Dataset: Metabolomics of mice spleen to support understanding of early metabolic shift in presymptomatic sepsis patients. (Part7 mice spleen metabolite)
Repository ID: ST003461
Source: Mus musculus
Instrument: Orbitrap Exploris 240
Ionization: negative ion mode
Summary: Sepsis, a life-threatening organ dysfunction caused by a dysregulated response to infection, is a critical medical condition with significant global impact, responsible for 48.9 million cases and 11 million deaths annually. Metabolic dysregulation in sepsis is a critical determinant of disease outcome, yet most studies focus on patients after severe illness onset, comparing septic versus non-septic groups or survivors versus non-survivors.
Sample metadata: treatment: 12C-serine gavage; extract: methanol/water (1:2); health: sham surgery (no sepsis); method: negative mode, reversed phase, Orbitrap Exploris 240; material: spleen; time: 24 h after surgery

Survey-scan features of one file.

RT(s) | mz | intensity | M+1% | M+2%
545 | 508.134 | 5.4e4 | - | -
545 | 204.018 | 4.9e4 | - | -
545 | 463.151 | 4.6e4 | - | -
545 | 498.106 | 4.5e4 | - | -
545 | 434.137 | 4.2e4 | - | -
546 | 143.932 | 3.7e4 | - | -
546 | 218.952 | 3.6e4 | - | -
546 | 126.905 | 3.6e4 | - | -
547 | 270.971 | 4.0e4 | - | -
548 | 172.894 | 4.1e4 | - | -
549 | 443.332 | 7.9e4 | - | -
549 | 530.867 | 6.6e4 | - | -
549 | 582.881 | 4.2e4 | - | -
549 | 532.220 | 4.1e4 | - | -
549 | 542.249 | 4.0e4 | - | -
549 | 266.896 | 3.8e4 | - | -
549 | 133.907 | 1.6e5 | - | -
549 | 309.857 | 3.9e4 | - | -
550 | 327.831 | 4.1e4 | - | -
550 | 285.853 | 4.0e4 | - | -
551 | 271.228 | 4.9e4 | - | -
551 | 251.915 | 4.1e4 | - | -
551 | 124.891 | 4.0e4 | - | -
551 | 271.874 | 3.9e4 | - | -
551 | 489.214 | 1.8e5 | - | -
551 | 506.204 | 9.6e4 | - | -
551 | 557.201 | 8.8e4 | - | -
551 | 567.157 | 6.0e4 | - | -
551 | 416.150 | 5.2e4 | - | -
551 | 330.899 | 3.7e4 | - | -
552 | 489.826 | 4.0e4 | - | -
552 | 474.192 | 3.9e4 | - | -
553 | 406.122 | 5.3e4 | - | -
553 | 288.936 | 4.0e4 | - | -
553 | 302.874 | 3.6e4 | - | -
554 | 257.919 | 4.4e4 | - | -
554 | 142.929 | 3.8e4 | - | -
555 | 210.867 | 5.3e4 | - | -
555 | 510.133 | 9.7e4 | - | -
555 | 520.162 | 8.6e4 | - | -
555 | 476.088 | 4.8e4 | - | -
556 | 421.078 | 1.9e5 | 30 | 36
556 | 709.991 | 1.5e5 | - | -
556 | 373.204 | 1.3e5 | - | -
556 | 418.130 | 1.2e5 | - | -
556 | 480.103 | 1.1e5 | - | -
556 | 699.962 | 1.0e5 | - | -
556 | 470.075 | 8.0e4 | 45 | 57
556 | 431.107 | 7.1e4 | - | -
556 | 402.066 | 6.3e4 | - | -
556 | 434.049 | 5.9e4 | - | -
556 | 436.046 | 5.1e4 | - | -
556 | 490.132 | 4.2e4 | - | -
556 | 482.100 | 3.7e4 | - | -
557 | 564.060 | 6.1e4 | - | -
557 | 327.180 | 4.0e4 | - | -
557 | 461.178 | 3.7e4 | - | -
558 | 250.145 | 7.1e4 | - | -
559 | 462.878 | 9.3e4 | - | -
559 | 219.951 | 7.8e4 | - | -
559 | 212.921 | 5.7e4 | - | -
559 | 371.291 | 6.8e4 | - | -
559 | 270.971 | 4.0e4 | - | -
559 | 302.874 | 3.6e4 | - | -
561 | 489.825 | 4.2e4 | - | -
561 | 343.894 | 4.2e4 | - | -
561 | 524.775 | 4.1e4 | - | -
561 | 616.769 | 4.0e4 | - | -
562 | 624.707 | 4.5e4 | - | -
562 | 672.780 | 3.8e4 | - | -
562 | 464.803 | 3.8e4 | - | -
562 | 223.902 | 1.3e5 | - | -
564 | 426.103 | 3.9e4 | - | -
564 | 414.851 | 3.8e4 | - | -
564 | 187.098 | 4.0e4 | - | -
564 | 384.874 | 3.9e4 | - | -
564 | 654.806 | 3.7e4 | - | -
565 | 529.306 | 2.8e5 | 30 | -
565 | 361.167 | 8.2e4 | - | -
565 | 378.157 | 6.8e4 | - | -
565 | 502.224 | 5.4e4 | - | -
565 | 564.197 | 3.6e4 | - | -
566 | 505.173 | 4.5e4 | - | -
566 | 397.139 | 3.8e4 | - | -
566 | 124.891 | 3.7e4 | - | -
566 | 482.166 | 1.6e5 | 23 | 68
566 | 607.090 | 7.2e4 | - | -
566 | 235.827 | 5.7e4 | - | -
566 | 201.867 | 4.9e4 | - | -
566 | 385.163 | 4.8e4 | - | -
566 | 143.914 | 4.1e4 | - | -
566 | 793.692 | 3.7e4 | - | -
567 | 393.172 | 2.6e5 | 23 | -
567 | 492.195 | 1.3e5 | 29 | 40
567 | 410.162 | 1.1e5 | - | -
567 | 461.160 | 1.0e5 | - | -
567 | 102.934 | 7.7e4 | - | -
567 | 89.941 | 3.8e4 | - | -
567 | 262.858 | 3.7e4 | - | -
568 | 471.115 | 1.0e5 | - | -
568 | 539.102 | 9.1e4 | - | -
568 | 675.078 | 5.6e4 | - | -
568 | 221.843 | 4.4e4 | - | -
568 | 248.922 | 3.8e4 | - | -
568 | 199.887 | 4.5e4 | - | -
569 | 573.332 | 1.6e5 | 39 | -
569 | 271.874 | 3.9e4 | - | -
569 | 462.163 | 3.9e4 | - | -
569 | 390.873 | 3.9e4 | - | -
569 | 233.890 | 3.8e4 | - | -
570 | 327.832 | 3.9e4 | - | -
570 | 176.949 | 4.0e4 | - | -
571 | 312.836 | 5.5e4 | - | -
571 | 176.875 | 4.6e4 | - | -
571 | 131.944 | 4.6e4 | - | -
571 | 165.894 | 4.5e4 | - | -
572 | 617.358 | 1.4e5 | - | -
572 | 206.855 | 4.4e4 | - | -
572 | 141.936 | 4.0e4 | - | -
572 | 309.857 | 3.6e4 | - | -
574 | 160.893 | 4.9e4 | - | -
574 | 544.819 | 4.3e4 | - | -
574 | 666.060 | 5.3e4 | - | -
574 | 228.897 | 3.8e4 | - | -
574 | 130.984 | 3.6e4 | - | -
574 | 669.750 | 3.6e4 | - | -
575 | 661.384 | 8.5e4 | - | -
576 | 223.901 | 1.2e5 | - | -
576 | 398.887 | 4.4e4 | - | -
576 | 274.960 | 3.7e4 | - | -
576 | 191.932 | 3.9e4 | - | -
576 | 474.781 | 3.8e4 | - | -
578 | 705.411 | 4.6e4 | - | -
578 | 123.902 | 2.4e5 | - | -
578 | 350.858 | 3.9e4 | - | -
578 | 539.826 | 3.7e4 | - | -
579 | 489.825 | 3.6e4 | - | -
580 | 266.896 | 4.3e4 | - | -
580 | 257.920 | 3.7e4 | - | -
580 | 754.740 | 4.8e4 | - | -
581 | 357.922 | 4.1e4 | - | -
582 | 223.901 | 1.3e5 | - | -
582 | 619.766 | 5.1e4 | - | -
582 | 212.921 | 4.9e4 | - | -
582 | 263.866 | 5.0e4 | - | -
582 | 325.907 | 4.2e4 | - | -
583 | 155.897 | 4.0e4 | - | -
583 | 611.718 | 4.1e4 | - | -
584 | 538.827 | 4.2e4 | - | -
585 | 130.984 | 3.8e4 | - | -
586 | 610.810 | 5.0e4 | - | -
586 | 624.754 | 4.8e4 | - | -
586 | 451.808 | 3.6e4 | - | -
587 | 251.938 | 3.8e4 | - | -
587 | 346.864 | 4.8e4 | - | -
587 | 188.888 | 4.0e4 | - | -
587 | 305.870 | 4.0e4 | - | -
587 | 417.849 | 3.8e4 | - | -
588 | 519.778 | 3.9e4 | - | -
589 | 411.881 | 6.9e4 | - | -
589 | 464.164 | 5.9e4 | - | -
590 | 209.919 | 4.1e4 | - | -
590 | 321.872 | 3.9e4 | - | -
590 | 136.906 | 3.7e4 | - | -
590 | 191.946 | 3.7e4 | - | -
590 | 233.890 | 3.7e4 | - | -
591 | 330.899 | 3.9e4 | - | -
591 | 248.922 | 4.1e4 | - | -
591 | 541.824 | 4.1e4 | - | -
591 | 224.909 | 3.9e4 | - | -
592 | 309.174 | 4.1e4 | - | -
593 | 219.951 | 1.1e5 | - | -
593 | 478.777 | 5.5e4 | - | -
593 | 426.104 | 4.3e4 | - | -
593 | 285.853 | 3.9e4 | - | -
593 | 463.890 | 3.7e4 | - | -
593 | 414.851 | 3.7e4 | - | -
594 | 550.799 | 3.7e4 | - | -
595 | 452.923 | 4.5e4 | - | -
595 | 274.960 | 3.8e4 | - | -
595 | 130.984 | 3.8e4 | - | -
596 | 202.929 | 4.6e4 | - | -
596 | 312.836 | 3.8e4 | - | -
596 | 251.915 | 3.8e4 | - | -
597 | 270.971 | 5.1e4 | - | -
597 | 318.798 | 4.0e4 | - | -
598 | 228.897 | 3.9e4 | - | -
599 | 191.932 | 4.8e4 | - | -
599 | 596.010 | 2.1e5 | 41 | 57
599 | 358.841 | 5.5e4 | - | -
599 | 544.819 | 4.2e4 | - | -
599 | 203.074 | 3.9e4 | - | -
599 | 619.016 | 3.8e4 | - | -
599 | 519.778 | 3.8e4 | - | -
599 | 541.823 | 3.7e4 | - | -
599 | 365.884 | 3.7e4 | - | -
600 | 146.884 | 3.9e4 | - | -
601 | 223.901 | 1.3e5 | - | -
601 | 527.808 | 3.8e4 | - | -
601 | 588.331 | 1.5e5 | 50 | -
